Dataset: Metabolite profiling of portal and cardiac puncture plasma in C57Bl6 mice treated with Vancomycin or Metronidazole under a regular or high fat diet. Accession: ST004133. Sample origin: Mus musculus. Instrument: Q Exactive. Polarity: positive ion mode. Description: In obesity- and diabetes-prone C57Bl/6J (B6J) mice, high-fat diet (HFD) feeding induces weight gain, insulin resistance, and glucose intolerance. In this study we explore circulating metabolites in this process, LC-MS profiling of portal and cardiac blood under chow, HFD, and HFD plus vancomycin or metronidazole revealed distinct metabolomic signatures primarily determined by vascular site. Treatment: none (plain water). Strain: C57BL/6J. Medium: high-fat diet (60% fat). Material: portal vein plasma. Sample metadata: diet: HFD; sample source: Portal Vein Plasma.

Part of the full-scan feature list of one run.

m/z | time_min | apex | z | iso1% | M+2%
394.350 | 1.92 | 6.9e5 | - | - | -
76.383 | 1.92 | 5.7e5 | - | - | -
283.152 | 1.92 | 5.4e5 | - | - | -
160.006 | 1.92 | 4.0e5 | - | - | -
131.085 | 1.92 | 2.3e5 | - | - | -
257.137 | 1.92 | 1.6e6 | - | - | -
255.111 | 1.92 | 1.2e6 | - | - | -
127.075 | 1.92 | 1.0e6 | - | - | -
380.334 | 1.92 | 9.3e5 | - | - | -
109.064 | 1.92 | 6.7e5 | - | - | -
233.173 | 1.92 | 5.1e5 | - | - | -
256.225 | 1.92 | 4.5e5 | - | - | -
317.193 | 1.92 | 2.6e5 | - | - | -
706.145 | 1.92 | 2.4e5 | - | - | -
229.178 | 1.92 | 2.4e5 | - | - | -
472.225 | 1.92 | 2.2e5 | - | - | -
165.101 | 1.92 | 2.2e5 | - | - | -
444.293 | 1.92 | 2.0e5 | - | - | -
294.189 | 1.92 | 2.9e6 | 1 | 13 | -
389.151 | 1.92 | 2.8e6 | 1 | 16 | -
76.272 | 1.92 | 2.4e6 | - | - | -
402.085 | 1.92 | 2.4e6 | 1 | 15 | -
498.285 | 1.92 | 2.1e6 | 1 | 29 | -
301.116 | 1.92 | 2.0e6 | - | - | -
668.453 | 1.92 | 2.0e6 | 1 | 45 | -
263.147 | 1.92 | 1.9e6 | - | - | -
244.189 | 1.92 | 1.8e6 | 1 | 14 | -
76.271 | 1.92 | 1.2e6 | - | - | -
333.142 | 1.92 | 1.2e6 | - | - | -
708.445 | 1.92 | 1.0e6 | - | - | -
700.566 | 1.92 | 8.4e5 | - | - | -
784.658 | 1.92 | 8.0e5 | 1 | 47 | -
755.553 | 1.92 | 7.9e5 | 1 | 55 | -
205.106 | 1.92 | 6.6e5 | - | - | -
306.188 | 1.92 | 5.7e5 | - | - | -
370.059 | 1.92 | 5.5e5 | - | - | -
338.251 | 1.92 | 5.1e5 | - | - | -
452.392 | 1.92 | 4.6e5 | - | - | -
207.100 | 1.92 | 4.4e5 | - | - | -
528.408 | 1.92 | 4.3e5 | - | - | -
738.527 | 1.92 | 4.3e5 | - | - | -
543.372 | 1.92 | 4.1e5 | - | - | -
640.037 | 1.92 | 3.6e5 | - | - | -
324.236 | 1.92 | 3.4e5 | - | - | -
205.142 | 1.92 | 3.4e5 | - | - | -
205.121 | 1.92 | 2.2e5 | - | - | -
280.173 | 1.93 | 2.2e6 | - | - | -
214.179 | 1.93 | 2.1e6 | 1 | 17 | -
480.275 | 1.93 | 1.9e6 | 1 | 36 | -
220.117 | 1.93 | 1.7e6 | - | - | -
139.075 | 1.93 | 1.2e6 | - | - | -
386.140 | 1.93 | 1.0e6 | - | - | -
215.163 | 1.93 | 7.8e5 | - | - | -
167.046 | 1.93 | 5.5e5 | - | - | -
470.366 | 1.93 | 4.7e5 | - | - | -
249.131 | 1.93 | 4.5e5 | - | - | -
316.135 | 1.93 | 3.7e5 | - | - | -
424.360 | 1.93 | 3.7e5 | - | - | -
353.230 | 1.93 | 3.6e5 | - | - | -
270.204 | 1.93 | 3.6e5 | - | - | -
275.147 | 1.93 | 3.5e5 | - | - | -
266.158 | 1.93 | 3.3e5 | - | - | -
209.152 | 1.93 | 3.3e5 | - | - | -
616.456 | 1.93 | 3.2e5 | - | - | -
559.170 | 1.93 | 3.1e5 | - | - | -
354.113 | 1.93 | 1.9e5 | - | - | -
150.090 | 1.93 | 9.5e5 | - | - | -
683.127 | 1.93 | 8.9e5 | - | - | -
211.168 | 1.93 | 8.2e5 | - | - | -
361.137 | 1.93 | 8.1e5 | - | - | -
261.131 | 1.93 | 7.6e5 | - | - | -
344.093 | 1.93 | 7.5e5 | - | - | -
181.025 | 1.93 | 7.5e5 | - | - | -
256.189 | 1.93 | 7.4e5 | - | - | -
193.158 | 1.93 | 5.4e5 | - | - | -
572.432 | 1.93 | 4.9e5 | - | - | -
287.193 | 1.93 | 4.7e5 | - | - | -
242.210 | 1.93 | 4.4e5 | - | - | -
216.158 | 1.93 | 4.4e5 | - | - | -
342.064 | 1.93 | 4.0e5 | - | - | -
514.392 | 1.93 | 3.4e5 | - | - | -
732.540 | 1.93 | 3.0e5 | - | - | -
206.101 | 1.93 | 2.9e5 | - | - | -
198.075 | 1.93 | 2.8e5 | - | - | -
175.147 | 1.93 | 2.7e5 | - | - | -
358.109 | 1.93 | 2.6e5 | - | - | -
246.058 | 1.94 | 1.8e6 | - | - | -
171.148 | 1.94 | 1.6e6 | - | - | -
302.230 | 1.94 | 1.2e6 | - | - | -
226.179 | 1.94 | 1.1e6 | 1 | 20 | -
190.143 | 1.94 | 8.6e5 | - | - | -
232.042 | 1.94 | 8.1e5 | - | - | -
274.199 | 1.94 | 8.0e5 | 1 | 29 | -
71.085 | 1.94 | 6.5e5 | - | - | -
219.158 | 1.94 | 5.7e5 | - | - | -
101.059 | 1.94 | 5.3e5 | - | - | -
511.346 | 1.94 | 4.5e5 | - | - | -
426.319 | 1.94 | 3.8e5 | - | - | -
201.147 | 1.94 | 3.5e5 | - | - | -
302.119 | 1.94 | 3.1e5 | - | - | -
674.498 | 1.94 | 2.8e5 | - | - | -
143.106 | 1.94 | 2.7e5 | - | - | -
212.163 | 1.94 | 2.7e5 | - | - | -
382.277 | 1.94 | 2.6e5 | - | - | -
172.169 | 1.94 | 2.6e5 | - | - | -
164.106 | 1.94 | 2.4e5 | - | - | -
184.132 | 1.94 | 2.3e5 | - | - | -
239.162 | 1.94 | 2.3e5 | - | - | -
334.145 | 1.94 | 2.2e5 | - | - | -
395.045 | 1.94 | 2.2e5 | - | - | -
271.188 | 1.94 | 2.0e5 | - | - | -
156.101 | 1.94 | 1.9e5 | - | - | -
288.215 | 1.94 | 1.2e6 | 1 | 16 | -
83.060 | 1.94 | 1.0e6 | - | - | -
269.184 | 1.94 | 7.2e5 | - | - | -
111.020 | 1.94 | 4.5e5 | - | - | -
198.051 | 1.94 | 4.5e5 | - | - | -
417.182 | 1.94 | 4.2e5 | - | - | -
258.058 | 1.94 | 4.1e5 | - | - | -
115.075 | 1.94 | 3.5e5 | - | - | -
133.064 | 1.94 | 3.5e5 | - | - | -
216.195 | 1.94 | 2.9e5 | - | - | -
182.117 | 1.94 | 2.9e5 | - | - | -
174.120 | 1.94 | 2.7e5 | - | - | -
169.121 | 1.94 | 2.6e5 | - | - | -
80.048 | 1.94 | 2.3e5 | - | - | -
347.219 | 1.94 | 2.2e5 | - | - | -
151.111 | 1.94 | 2.2e5 | - | - | -
132.101 | 1.94 | 2.2e5 | - | - | -
304.297 | 1.95 | 5.2e5 | - | - | -
242.173 | 1.95 | 4.7e5 | - | - | -
130.049 | 1.95 | 4.3e5 | - | - | -
200.091 | 1.95 | 3.4e5 | - | - | -
278.158 | 1.95 | 2.8e5 | - | - | -
131.117 | 1.95 | 2.7e5 | - | - | -
224.184 | 1.95 | 2.5e5 | - | - | -
84.080 | 1.95 | 2.4e5 | - | - | -
287.084 | 1.95 | 2.3e5 | - | - | -
230.047 | 1.95 | 2.3e5 | - | - | -
687.171 | 1.95 | 2.2e5 | - | - | -
362.259 | 1.95 | 2.0e5 | - | - | -
207.158 | 1.95 | 1.7e6 | - | - | -
682.121 | 1.95 | 1.0e6 | - | - | -
131.533 | 1.95 | 5.3e5 | - | - | -
648.156 | 1.95 | 2.6e5 | - | - | -
132.530 | 1.95 | 2.5e5 | - | - | -
111.080 | 1.95 | 2.3e5 | - | - | -
262.178 | 1.96 | 3.1e5 | - | - | -
728.163 | 1.96 | 2.3e5 | - | - | -
172.132 | 1.96 | 2.1e5 | - | - | -
130.158 | 1.96 | 2.0e5 | - | - | -
156.109 | 1.96 | 2.0e5 | - | - | -
131.106 | 1.96 | 3.2e5 | - | - | -
685.123 | 1.96 | 3.0e5 | - | - | -
332.328 | 1.96 | 3.0e5 | - | - | -
229.132 | 1.96 | 2.3e5 | - | - | -
89.059 | 1.96 | 2.2e5 | - | - | -
128.106 | 1.96 | 2.2e5 | - | - | -
684.118 | 1.96 | 3.5e5 | - | - | -
189.111 | 1.96 | 3.2e5 | - | - | -
208.161 | 1.96 | 2.2e5 | - | - | -
260.184 | 1.96 | 2.1e5 | - | - | -
73.064 | 1.96 | 2.0e5 | - | - | -
244.062 | 1.97 | 1.8e6 | 1 | 12 | -
87.080 | 1.97 | 1.3e6 | - | - | -
158.026 | 1.97 | 1.2e6 | 1 | 9 | -
156.039 | 1.97 | 1.1e6 | - | - | -
105.090 | 1.97 | 1.1e6 | - | - | -
286.210 | 1.97 | 9.2e5 | 1 | 16 | -
283.173 | 1.97 | 3.8e5 | - | - | -
140.106 | 1.97 | 3.3e5 | - | - | -
149.022 | 1.97 | 2.3e5 | - | - | -
216.084 | 1.97 | 9.4e5 | - | - | -
199.045 | 1.98 | 1.5e6 | 1 | 9 | -
369.349 | 1.98 | 1.5e6 | - | - | -
285.088 | 1.98 | 2.7e5 | - | - | -
189.069 | 1.98 | 1.9e5 | - | - | -
274.076 | 1.99 | 4.5e5 | - | - | -
344.225 | 1.99 | 3.3e5 | - | - | -
300.199 | 1.99 | 5.9e5 | - | - | -
261.088 | 1.99 | 3.0e5 | - | - | -
336.050 | 2.00 | 6.3e5 | - | - | -
342.042 | 2.00 | 4.3e5 | - | - | -
393.047 | 2.00 | 3.3e5 | - | - | -
338.047 | 2.00 | 1.2e6 | - | - | -
713.060 | 2.00 | 1.2e6 | 1 | 12 | 82
340.044 | 2.00 | 1.1e6 | - | - | -
446.051 | 2.00 | 8.1e5 | - | - | -
444.053 | 2.00 | 7.1e5 | - | - | -
497.057 | 2.00 | 5.0e5 | - | - | -
179.039 | 2.00 | 3.5e5 | - | - | -
283.048 | 2.00 | 3.2e5 | - | - | -
442.057 | 2.00 | 3.1e5 | - | - | -
285.045 | 2.00 | 4.6e5 | - | - | -
177.042 | 2.00 | 3.4e5 | - | - | -
711.063 | 2.01 | 1.1e6 | - | - | -
499.054 | 2.01 | 5.4e5 | - | - | -
717.054 | 2.01 | 5.3e5 | - | - | -
709.066 | 2.01 | 5.3e5 | - | - | -
391.050 | 2.01 | 3.5e5 | - | - | -
196.125 | 2.01 | 2.9e5 | - | - | -
719.052 | 2.01 | 2.7e5 | - | - | -
450.044 | 2.01 | 2.2e5 | - | - | -
74.096 | 2.01 | 2.8e6 | - | - | -
370.352 | 2.01 | 4.3e5 | - | - | -
501.051 | 2.01 | 4.1e5 | - | - | -
139.122 | 2.01 | 2.3e5 | - | - | -
256.174 | 2.02 | 5.0e5 | - | - | -
287.042 | 2.02 | 2.6e5 | - | - | -
102.127 | 2.02 | 3.2e5 | - | - | -
143.153 | 2.02 | 3.1e5 | - | - | -
167.153 | 2.02 | 2.1e5 | - | - | -
86.096 | 2.03 | 2.5e5 | - | - | -
85.039 | 2.04 | 2.1e5 | - | - | -
232.153 | 2.04 | 2.8e6 | 1 | 13 | -
318.225 | 2.05 | 1.6e6 | - | - | -
304.209 | 2.05 | 3.6e5 | - | - | -
184.985 | 2.05 | 3.3e5 | - | - | -
171.185 | 2.05 | 2.7e5 | - | - | -
272.184 | 2.05 | 1.9e5 | - | - | -
350.251 | 2.05 | 4.3e5 | - | - | -
378.282 | 2.05 | 2.4e5 | - | - | -
209.077 | 2.06 | 3.0e5 | - | - | -
319.228 | 2.06 | 2.9e5 | - | - | -
460.266 | 2.06 | 2.5e5 | - | - | -
231.115 | 2.07 | 6.1e5 | - | - | -
130.060 | 2.07 | 4.3e5 | - | - | -
690.612 | 2.07 | 2.5e5 | - | - | -
223.987 | 2.07 | 2.8e5 | - | - | -
478.194 | 2.08 | 5.4e5 | - | - | -
240.179 | 2.12 | 2.0e5 | - | - | -
624.442 | 2.19 | 2.8e5 | 1 | 41 | -
144.981 | 2.22 | 8.2e5 | - | - | -
146.979 | 2.22 | 4.1e5 | - | - | -
402.085 | 2.24 | 2.6e5 | 1 | 21 | -
225.998 | 2.24 | 5.9e5 | - | - | -
350.215 | 2.24 | 2.8e5 | 1 | 23 | -
333.188 | 2.25 | 1.0e6 | 1 | 18 | -
249.132 | 2.25 | 2.2e5 | - | - | -
371.121 | 2.28 | 5.0e5 | - | - | -
389.151 | 2.29 | 6.9e5 | 1 | 20 | -
417.182 | 2.29 | 4.1e5 | 1 | 21 | -
167.046 | 2.29 | 2.7e5 | - | - | -
253.118 | 2.30 | 1.7e6 | 1 | 12 | -
291.178 | 2.30 | 9.0e5 | 1 | 16 | -
248.147 | 2.30 | 7.3e5 | - | - | -
380.334 | 2.30 | 3.6e5 | - | - | -
313.160 | 2.30 | 2.9e5 | - | - | -
187.132 | 2.30 | 2.2e5 | - | - | -
150.090 | 2.31 | 1.5e6 | - | - | -
315.131 | 2.31 | 9.0e5 | 1 | 25 | -
344.093 | 2.31 | 5.3e5 | 1 | 17 | -
301.116 | 2.31 | 2.5e6 | 1 | 16 | -
137.095 | 2.31 | 1.6e6 | 1 | 9 | -
190.143 | 2.31 | 1.5e6 | 1 | 8 | -
261.131 | 2.31 | 1.1e6 | 1 | 15 | 8
256.225 | 2.31 | 8.2e5 | 1 | 18 | -
386.140 | 2.31 | 7.0e5 | 1 | 24 | -
175.147 | 2.31 | 6.9e5 | 1 | 12 | -
205.106 | 2.31 | 5.5e5 | - | - | -
95.085 | 2.31 | 4.7e5 | - | - | -
109.101 | 2.31 | 3.5e5 | - | - | -
258.204 | 2.31 | 3.4e5 | - | - | -
205.142 | 2.31 | 3.1e5 | - | - | -
250.176 | 2.31 | 3.0e5 | - | - | -
444.292 | 2.31 | 2.4e5 | - | - | -
205.121 | 2.31 | 2.4e5 | - | - | -
324.235 | 2.31 | 2.3e5 | - | - | -
172.169 | 2.31 | 2.1e5 | - | - | -
611.245 | 2.31 | 2.0e5 | - | - | -
232.189 | 2.31 | 2.0e5 | - | - | -
426.339 | 2.31 | 1.9e5 | - | - | -
333.142 | 2.32 | 1.9e6 | 1 | 22 | -
211.168 | 2.32 | 1.8e6 | 1 | 15 | -
193.158 | 2.32 | 1.3e6 | 1 | 14 | -
303.178 | 2.32 | 6.0e5 | 1 | 16 | -
167.106 | 2.32 | 5.9e5 | - | - | -
164.106 | 2.32 | 5.1e5 | - | - | -
119.085 | 2.32 | 4.7e5 | - | - | -
559.170 | 2.32 | 4.1e5 | 1 | 29 | -
278.158 | 2.32 | 4.0e5 | - | - | -
218.174 | 2.32 | 3.7e5 | - | - | -
386.225 | 2.32 | 3.2e5 | - | - | -
211.132 | 2.32 | 3.0e5 | - | - | -
279.230 | 2.32 | 2.9e5 | - | - | -
484.381 | 2.32 | 2.1e5 | - | - | -
645.287 | 2.32 | 1.9e5 | - | - | -
87.080 | 2.32 | 1.5e6 | 1 | 7 | -
105.090 | 2.32 | 1.2e6 | - | - | -
273.252 | 2.32 | 1.2e6 | 1 | 18 | -
198.184 | 2.32 | 7.1e5 | - | - | -
166.085 | 2.32 | 6.9e5 | - | - | -
197.153 | 2.32 | 5.4e5 | - | - | -
179.142 | 2.32 | 4.7e5 | - | - | -
131.106 | 2.32 | 4.6e5 | - | - | -
438.376 | 2.32 | 3.5e5 | 1 | 27 | -
394.223 | 2.32 | 3.4e5 | - | - | -
191.127 | 2.32 | 3.3e5 | - | - | -
217.161 | 2.32 | 3.1e5 | - | - | -
346.146 | 2.32 | 2.9e5 | - | - | -
287.084 | 2.32 | 2.8e5 | - | - | -
382.277 | 2.32 | 2.6e5 | - | - | -
466.407 | 2.32 | 2.5e5 | - | - | -
354.282 | 2.32 | 2.4e5 | - | - | -
358.109 | 2.32 | 2.4e5 | - | - | -
226.179 | 2.32 | 2.9e6 | 1 | 13 | 10
246.058 | 2.32 | 1.6e6 | 1 | 11 | -
452.391 | 2.32 | 3.7e5 | 1 | 35 | -
259.236 | 2.32 | 2.8e5 | - | - | -
73.064 | 2.32 | 2.5e5 | - | - | -
97.064 | 2.32 | 2.3e5 | - | - | -
289.246 | 2.32 | 2.1e5 | - | - | -
224.184 | 2.33 | 6.9e5 | 1 | 12 | -
230.174 | 2.33 | 6.3e5 | 1 | 18 | -
184.096 | 2.33 | 2.2e5 | - | - | -
232.068 | 2.33 | 2.0e5 | - | - | -
199.045 | 2.33 | 2.7e6 | 1 | 7 | -
370.059 | 2.33 | 6.0e5 | 1 | 14 | -
212.163 | 2.33 | 5.5e5 | 1 | 14 | -
279.091 | 2.33 | 5.3e5 | 1 | 18 | -
200.163 | 2.33 | 5.1e5 | - | - | -
331.209 | 2.33 | 3.6e5 | - | - | -
176.127 | 2.33 | 3.5e5 | - | - | -
152.106 | 2.33 | 3.3e5 | - | - | -
316.246 | 2.33 | 2.3e5 | - | - | -
412.324 | 2.33 | 2.2e5 | - | - | -
252.215 | 2.34 | 2.0e5 | - | - | -
156.039 | 2.34 | 2.2e6 | - | - | -
141.090 | 2.34 | 2.0e6 | 1 | 10 | -
159.101 | 2.34 | 1.4e6 | 1 | 9 | -
424.360 | 2.34 | 4.2e5 | 1 | 24 | -
244.225 | 2.35 | 2.5e5 | - | - | -
139.075 | 2.35 | 2.3e6 | 1 | 9 | -
210.111 | 2.35 | 6.6e5 | 1 | 14 | -
543.372 | 2.35 | 2.5e5 | 1 | 30 | -
342.064 | 2.36 | 6.8e5 | 1 | 13 | -
191.106 | 2.36 | 1.4e6 | 1 | 13 | -
274.076 | 2.36 | 1.1e6 | - | - | -
198.148 | 2.36 | 5.6e5 | - | - | -
242.210 | 2.37 | 6.4e5 | - | - | -
217.055 | 2.37 | 3.1e5 | - | - | -
212.091 | 2.37 | 3.5e5 | - | - | -
102.091 | 2.38 | 2.7e5 | - | - | -
302.230 | 2.38 | 1.5e6 | 1 | 19 | -
216.158 | 2.38 | 1.1e6 | - | - | -
174.050 | 2.38 | 2.8e5 | - | - | -
361.136 | 2.39 | 1.4e6 | - | - | -
136.075 | 2.39 | 2.0e5 | - | - | -
131.533 | 2.40 | 6.1e5 | - | - | -
111.020 | 2.40 | 4.9e5 | - | - | -
132.530 | 2.40 | 2.3e5 | - | - | -
149.026 | 2.41 | 3.8e5 | - | - | -
172.132 | 2.41 | 1.4e6 | 1 | 9 | -
362.140 | 2.41 | 2.6e5 | - | - | -
184.132 | 2.42 | 7.3e5 | 1 | 12 | -
369.349 | 2.42 | 5.5e5 | 1 | 33 | -
363.217 | 2.42 | 5.0e5 | - | - | -
219.173 | 2.42 | 3.3e5 | 1 | 19 | -
282.277 | 2.42 | 2.0e5 | - | - | -
288.215 | 2.42 | 2.4e6 | 1 | 15 | 2
202.143 | 2.42 | 7.5e5 | 1 | 15 | -
305.157 | 2.42 | 3.1e5 | - | - | -
270.204 | 2.43 | 3.6e5 | 1 | 16 | -
137.070 | 2.44 | 3.4e5 | - | - | -
186.148 | 2.45 | 2.6e5 | - | - | -
223.987 | 2.46 | 3.9e5 | - | - | -
683.127 | 2.47 | 4.8e5 | - | - | -
333.255 | 2.47 | 2.1e5 | - | - | -
391.281 | 2.48 | 3.4e5 | - | - | -
289.200 | 2.48 | 2.3e5 | - | - | -
269.184 | 2.49 | 7.5e5 | 1 | 15 | -
256.189 | 2.49 | 5.3e5 | - | - | -
682.121 | 2.49 | 4.7e5 | - | - | -
133.104 | 2.49 | 3.3e5 | - | - | -
426.318 | 2.49 | 3.1e5 | - | - | -
288.251 | 2.49 | 2.0e5 | 1 | 21 | -
275.202 | 2.49 | 3.3e5 | - | - | -
373.271 | 2.50 | 2.0e5 | - | - | -
274.199 | 2.51 | 2.3e6 | - | - | -
216.194 | 2.51 | 1.2e6 | 1 | 12 | -
188.127 | 2.51 | 5.4e5 | - | - | -
86.096 | 2.51 | 6.8e5 | - | - | -
170.117 | 2.52 | 1.2e6 | - | - | -
223.025 | 2.52 | 4.9e5 | - | - | -
259.061 | 2.52 | 2.6e5 | - | - | -
156.101 | 2.52 | 2.2e6 | 1 | 9 | -
288.198 | 2.53 | 2.4e6 | - | - | -
332.252 | 2.53 | 1.2e6 | - | - | -
258.058 | 2.53 | 2.3e6 | - | - | -
128.106 | 2.53 | 5.4e5 | 1 | 8 | -
146.059 | 2.53 | 4.1e5 | 1 | 11 | -
182.080 | 2.54 | 3.7e5 | - | - | -
177.090 | 2.55 | 1.7e6 | - | - | -
235.168 | 2.56 | 8.3e5 | 1 | 17 | -
713.060 | 2.56 | 4.4e5 | - | - | -
444.054 | 2.56 | 2.5e5 | - | - | -
709.066 | 2.56 | 2.0e5 | - | - | -
171.075 | 2.57 | 5.2e5 | 1 | 8 | -
251.183 | 2.57 | 4.4e5 | - | - | -
177.090 | 2.57 | 2.6e6 | - | - | -
